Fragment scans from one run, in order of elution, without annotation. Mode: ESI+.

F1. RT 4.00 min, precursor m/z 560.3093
Major (15-100%) | 560.3076
Minor (0-15%) | 144.0758	557.2921

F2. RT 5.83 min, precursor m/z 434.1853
Major (15-100%) | 107.0876	119.0876	135.0806	159.9008

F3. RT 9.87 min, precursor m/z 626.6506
Major (15-100%) | 623.0323	624.0344
Minor (0-15%) | 415.9776	477.9969	478.9989	540.0021	541.0095	542.0078	559.0215	622.0240	625.0342

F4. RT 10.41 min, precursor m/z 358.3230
Major (15-100%) | 219.1745
Minor (0-15%) | 161.0973	163.1117	203.1423	204.1451	205.1565	217.1573	220.1775	273.2240	343.2986	344.3005

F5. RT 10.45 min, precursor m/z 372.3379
Major (15-100%) | 217.1597	233.1899
Minor (0-15%) | 175.1123	234.1937

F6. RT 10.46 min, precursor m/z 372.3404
Major (15-100%) | 217.1595	233.1901	234.1933
Minor (0-15%) | 219.1738

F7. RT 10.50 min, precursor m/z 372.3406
Major (15-100%) | 217.1564	233.1892	234.1940
Minor (0-15%) | 177.1310	218.1598

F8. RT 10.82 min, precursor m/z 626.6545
Major (15-100%) | 623.0312	624.0359
Minor (0-15%) | 190.9019	353.9553	478.0016	478.9944	541.0091	542.0185	559.0220	622.0263	625.0344

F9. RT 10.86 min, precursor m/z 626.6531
Major (15-100%) | 541.0103	623.0329	624.0339
Minor (0-15%) | 190.9023	191.9042	331.9522	393.9762	394.9704	413.9800	456.9947	476.9913	477.9930	479.0004	540.0056	542.0089	559.0264	622.0257	625.0436

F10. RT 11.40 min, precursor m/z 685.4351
Major (15-100%) | 685.4363

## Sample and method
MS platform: impact
Study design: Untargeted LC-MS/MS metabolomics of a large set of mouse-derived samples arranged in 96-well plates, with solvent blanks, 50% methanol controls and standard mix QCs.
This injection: method: C18 RP-UHPLC, Bruker Maxis Impact, positive mode LC-MS/MS; run type: blank
